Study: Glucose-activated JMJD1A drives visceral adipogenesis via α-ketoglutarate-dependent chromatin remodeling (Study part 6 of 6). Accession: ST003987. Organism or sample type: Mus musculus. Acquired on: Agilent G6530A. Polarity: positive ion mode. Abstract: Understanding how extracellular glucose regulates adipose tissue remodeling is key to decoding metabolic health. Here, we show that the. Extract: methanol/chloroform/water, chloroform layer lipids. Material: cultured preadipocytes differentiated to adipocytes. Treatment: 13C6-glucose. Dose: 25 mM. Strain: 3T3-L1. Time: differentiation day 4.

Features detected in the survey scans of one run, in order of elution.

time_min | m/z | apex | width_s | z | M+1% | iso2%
14.55 | 188.129 | 4.6e2 | 17 | - | - | -
14.55 | 435.320 | 2.8e2 | 11 | - | - | -
14.55 | 228.229 | 2.8e2 | 3 | - | - | -
14.55 | 654.564 | 2.7e2 | 14 | - | - | -
14.55 | 404.236 | 2.7e2 | 25 | - | - | -
14.56 | 282.280 | 3.7e2 | 8 | - | - | -
14.56 | 207.164 | 3.1e2 | 5 | - | - | -
14.56 | 419.315 | 2.9e2 | 20 | - | - | -
14.56 | 804.692 | 2.8e2 | 8 | - | - | -
14.56 | 822.742 | 2.7e2 | 27 | 1 | 77 | -
14.57 | 387.276 | 6.0e2 | 14 | - | - | -
14.57 | 150.028 | 3.3e2 | 4 | - | - | -
14.57 | 177.109 | 2.8e2 | 5 | - | - | -
14.58 | 523.555 | 1.2e3 | 5 | 1 | 41 | -
14.58 | 783.696 | 4.4e2 | 7 | 1 | 70 | -
14.58 | 804.703 | 2.9e2 | 9 | - | - | -
14.59 | 592.635 | 4.1e2 | 6 | - | - | -
14.59 | 255.232 | 3.6e2 | 9 | - | - | -
14.60 | 436.340 | 9.1e2 | 54 | - | - | -
14.60 | 424.262 | 4.9e2 | 76 | - | - | -
14.60 | 102.127 | 4.5e2 | 27 | - | - | -
14.60 | 207.160 | 4.2e2 | 8 | - | - | -
14.60 | 203.125 | 3.0e2 | 13 | - | - | -
14.61 | 414.303 | 6.6e2 | 86 | - | - | -
14.61 | 100.112 | 5.9e2 | 40 | - | - | -
14.61 | 744.675 | 5.8e2 | 6 | - | - | -
14.61 | 261.149 | 5.2e2 | 29 | - | - | -
14.61 | 202.143 | 3.9e2 | 3 | - | - | -
14.63 | 219.176 | 4.1e2 | 9 | - | - | -
14.63 | 107.071 | 3.4e2 | 17 | - | - | -
14.63 | 143.117 | 3.3e2 | 9 | - | - | -
14.64 | 745.680 | 6.0e2 | 7 | 1 | 61 | 72
14.64 | 536.574 | 5.9e2 | 12 | - | - | -
14.64 | 281.210 | 3.0e2 | 7 | - | - | -
14.64 | 129.056 | 3.0e2 | 4 | - | - | -
14.65 | 105.068 | 5.9e2 | 24 | - | - | -
14.66 | 280.163 | 4.5e2 | 12 | - | - | -
14.66 | 241.172 | 3.5e2 | 9 | - | - | -
14.66 | 331.215 | 3.1e2 | 3 | - | - | -
14.67 | 802.691 | 5.1e2 | 5 | 1 | 65 | -
14.68 | 774.703 | 7.1e2 | 7 | - | - | -
14.68 | 101.105 | 4.8e2 | 5 | - | - | -
14.69 | 775.711 | 8.6e2 | 5 | - | - | -
14.69 | 114.108 | 7.1e2 | 19 | - | - | -
14.69 | 109.101 | 3.6e2 | 37 | - | - | -
14.69 | 282.273 | 3.1e2 | 7 | - | - | -
14.70 | 122.096 | 4.8e2 | 48 | - | - | -
14.70 | 128.108 | 3.7e2 | 11 | - | - | -
14.70 | 144.102 | 3.4e2 | 22 | - | - | -
14.71 | 174.125 | 8.8e2 | 7 | - | - | -
14.71 | 281.214 | 4.3e2 | 4 | - | - | -
14.71 | 163.134 | 4.3e2 | 30 | - | - | -
14.71 | 848.754 | 3.2e2 | 7 | - | - | -
14.73 | 426.372 | 4.9e2 | 4 | - | - | -
14.73 | 472.432 | 3.2e2 | 20 | - | - | -
14.73 | 846.739 | 3.0e2 | 5 | - | - | -
14.74 | 150.025 | 6.0e2 | 46 | - | - | -
14.74 | 147.113 | 3.6e2 | 36 | - | - | -
14.74 | 127.084 | 3.5e2 | 9 | - | - | -
14.75 | 111.089 | 4.7e2 | 5 | - | - | -
14.75 | 834.735 | 3.8e2 | 7 | - | - | -
14.75 | 205.143 | 3.2e2 | 13 | - | - | -
14.75 | 253.213 | 3.0e2 | 13 | - | - | -
14.76 | 804.717 | 1.1e3 | 6 | - | - | -
14.76 | 803.729 | 9.7e2 | 6 | - | - | -
14.76 | 832.740 | 4.2e2 | 9 | - | - | -
14.76 | 202.145 | 4.0e2 | 15 | - | - | -
14.76 | 848.743 | 3.6e2 | 5 | 1 | 64 | -
14.76 | 839.685 | 3.1e2 | 5 | - | - | -
14.77 | 252.188 | 7.9e2 | 24 | - | - | -
14.77 | 197.082 | 5.9e2 | 5 | - | - | -
14.77 | 806.726 | 5.7e2 | 10 | - | - | -
14.77 | 822.732 | 4.5e2 | 9 | - | - | -
14.77 | 365.361 | 4.0e2 | 5 | - | - | -
14.77 | 101.070 | 3.4e2 | 24 | - | - | -
14.77 | 836.747 | 2.9e2 | 3 | 1 | 42 | -
14.78 | 814.676 | 7.5e2 | 7 | 1 | 49 | -
14.78 | 372.256 | 5.9e2 | 91 | - | - | -
14.78 | 832.731 | 5.5e2 | 9 | - | - | -
14.78 | 846.724 | 5.3e2 | 5 | 1 | 81 | -
14.78 | 864.707 | 5.0e2 | 4 | 1 | 52 | -
14.78 | 133.088 | 3.9e2 | 5 | - | - | -
14.78 | 824.753 | 2.8e2 | 11 | - | - | -
14.79 | 808.729 | 4.2e2 | 5 | - | - | -
14.79 | 111.116 | 3.9e2 | 14 | - | - | -
14.79 | 168.124 | 2.7e2 | 27 | - | - | -
14.80 | 606.656 | 9.5e2 | 7 | 1 | 41 | -
14.80 | 760.701 | 3.6e2 | 5 | - | - | -
14.80 | 415.306 | 2.9e2 | 20 | - | - | -
14.81 | 606.651 | 1.1e3 | 7 | 1 | 37 | -
14.81 | 759.694 | 4.2e2 | 5 | - | - | -
14.81 | 115.075 | 2.8e2 | 7 | - | - | -
14.82 | 758.691 | 5.0e2 | 5 | - | - | -
14.82 | 761.699 | 4.1e2 | 5 | - | - | -
14.82 | 841.707 | 3.9e2 | 15 | - | - | -
14.82 | 255.232 | 3.1e2 | 7 | - | - | -
14.85 | 207.159 | 4.6e2 | 19 | - | - | -
14.85 | 282.280 | 2.7e2 | 10 | - | - | -
14.86 | 249.207 | 2.8e2 | 11 | - | - | -
14.87 | 436.340 | 8.8e2 | 44 | 1 | 41 | -
14.87 | 269.214 | 6.1e2 | 42 | - | - | -
14.87 | 284.295 | 4.9e2 | 88 | - | - | -
14.87 | 183.089 | 4.6e2 | 41 | - | - | -
14.87 | 365.362 | 4.3e2 | 4 | - | - | -
14.87 | 114.092 | 4.2e2 | 9 | - | - | -
14.87 | 280.164 | 3.2e2 | 9 | - | - | -
14.87 | 239.151 | 3.0e2 | 10 | - | - | -
14.88 | 185.118 | 4.1e2 | 23 | - | - | -
14.89 | 347.243 | 3.0e2 | 14 | - | - | -
14.90 | 401.290 | 4.6e2 | 28 | - | - | -
14.90 | 147.065 | 3.3e2 | 17 | - | - | -
14.90 | 165.074 | 2.9e2 | 10 | - | - | -
14.90 | 226.195 | 2.9e2 | 8 | - | - | -
14.91 | 387.273 | 5.4e2 | 14 | - | - | -
14.92 | 819.717 | 1.2e3 | 4 | - | - | -
14.92 | 312.325 | 7.0e2 | 38 | - | - | -
14.92 | 252.190 | 6.4e2 | 5 | - | - | -
14.92 | 111.090 | 6.0e2 | 9 | - | - | -
14.92 | 283.263 | 4.3e2 | 13 | - | - | -
14.92 | 419.317 | 2.8e2 | 3 | - | - | -
14.94 | 130.158 | 1.1e3 | 15 | 1 | 12 | -
14.94 | 241.172 | 4.2e2 | 9 | - | - | -
14.94 | 406.216 | 3.2e2 | 30 | 1 | 40 | -
14.95 | 815.742 | 8.2e2 | 7 | - | - | -
14.95 | 199.169 | 4.4e2 | 7 | - | - | -
14.95 | 297.244 | 4.0e2 | 22 | - | - | -
14.95 | 281.211 | 3.9e2 | 5 | - | - | -
14.96 | 172.147 | 7.5e2 | 88 | - | - | -
14.96 | 832.729 | 7.2e2 | 7 | 1 | 49 | 51
14.96 | 280.159 | 3.9e2 | 12 | - | - | -
14.96 | 168.036 | 3.5e2 | 9 | - | - | -
14.96 | 101.064 | 3.0e2 | 5 | - | - | -
14.97 | 831.720 | 6.0e2 | 8 | - | - | -
14.97 | 880.793 | 4.8e2 | 7 | 1 | 70 | 30
14.97 | 472.435 | 3.4e2 | 34 | 1 | 33 | -
14.97 | 112.078 | 2.8e2 | 12 | - | - | -
14.98 | 105.068 | 4.1e2 | 13 | - | - | -
14.98 | 155.107 | 3.9e2 | 25 | - | - | -
14.98 | 836.744 | 3.1e2 | 11 | - | - | -
14.99 | 141.115 | 3.4e2 | 4 | - | - | -
14.99 | 620.670 | 2.8e2 | 8 | - | - | -
15.00 | 533.527 | 8.8e2 | 6 | 1 | 44 | -
15.00 | 387.276 | 5.1e2 | 42 | - | - | -
15.00 | 854.059 | 4.2e2 | 119 | - | - | -
15.00 | 241.177 | 3.5e2 | 21 | - | - | -
15.01 | 777.727 | 7.5e2 | 6 | - | - | -
15.01 | 111.090 | 5.6e2 | 23 | - | - | -
15.01 | 185.115 | 4.2e2 | 13 | - | - | -
15.01 | 107.073 | 3.6e2 | 7 | - | - | -
15.01 | 127.081 | 3.6e2 | 17 | - | - | -
15.01 | 169.085 | 3.0e2 | 14 | - | - | -
15.01 | 128.106 | 2.9e2 | 21 | - | - | -
15.01 | 127.112 | 2.8e2 | 14 | - | - | -
15.01 | 226.198 | 2.7e2 | 11 | - | - | -
15.01 | 437.345 | 2.7e2 | 11 | - | - | -
15.02 | 848.762 | 3.9e2 | 11 | - | - | -
15.02 | 124.093 | 3.2e2 | 13 | - | - | -
15.03 | 551.588 | 9.2e2 | 7 | 1 | 36 | -
15.03 | 188.129 | 5.6e2 | 28 | - | - | -
15.03 | 163.134 | 3.8e2 | 10 | - | - | -
15.03 | 783.725 | 3.3e2 | 6 | - | - | -
15.03 | 844.736 | 3.1e2 | 4 | - | - | -
15.05 | 365.358 | 4.9e2 | 33 | - | - | -
15.05 | 122.097 | 4.8e2 | 17 | - | - | -
15.05 | 165.078 | 4.0e2 | 5 | - | - | -
15.06 | 842.720 | 6.2e2 | 5 | - | - | -
15.06 | 739.048 | 3.2e2 | 19 | - | - | -
15.07 | 139.119 | 3.2e2 | 5 | - | - | -
15.08 | 536.613 | 4.4e2 | 5 | - | - | -
15.08 | 775.709 | 3.9e2 | 3 | - | - | -
15.08 | 837.753 | 3.7e2 | 12 | - | - | -
15.08 | 924.011 | 3.4e2 | 31 | - | - | -
15.08 | 537.610 | 3.3e2 | 5 | - | - | -
15.08 | 521.455 | 3.1e2 | 7 | - | - | -
15.09 | 536.607 | 4.9e2 | 14 | - | - | -
15.09 | 261.149 | 4.0e2 | 50 | - | - | -
15.10 | 866.722 | 1.2e3 | 9 | 1 | 55 | -
15.10 | 809.752 | 9.2e2 | 5 | - | - | -
15.10 | 813.634 | 4.3e2 | 7 | 1 | 64 | -
15.10 | 813.761 | 3.4e2 | 6 | - | - | -
15.12 | 834.752 | 1.1e3 | 6 | - | - | -
15.12 | 252.190 | 8.3e2 | 19 | - | - | -
15.15 | 837.774 | 6.8e2 | 7 | - | - | -
15.15 | 122.094 | 4.0e2 | 4 | - | - | -
15.15 | 101.065 | 3.4e2 | 11 | - | - | -
15.15 | 841.776 | 3.0e2 | 7 | - | - | -
15.16 | 860.763 | 7.4e2 | 9 | - | - | -
15.16 | 269.212 | 4.8e2 | 15 | - | - | -
15.16 | 862.771 | 4.4e2 | 9 | 1 | 87 | -
15.16 | 547.470 | 2.9e2 | 12 | 1 | 53 | -
15.16 | 255.229 | 2.9e2 | 8 | - | - | -
15.17 | 849.757 | 1.1e3 | 19 | - | - | -
15.17 | 851.757 | 5.4e2 | 7 | - | - | -
15.17 | 877.774 | 3.4e2 | 17 | - | - | -
15.17 | 117.096 | 3.1e2 | 21 | - | - | -
15.18 | 842.723 | 1.1e3 | 16 | - | - | -
15.18 | 874.750 | 6.4e2 | 6 | 1 | 57 | -
15.18 | 839.780 | 4.8e2 | 6 | 1 | 47 | 46
15.18 | 900.782 | 3.0e2 | 10 | - | - | -
15.19 | 896.750 | 4.6e2 | 11 | - | - | -
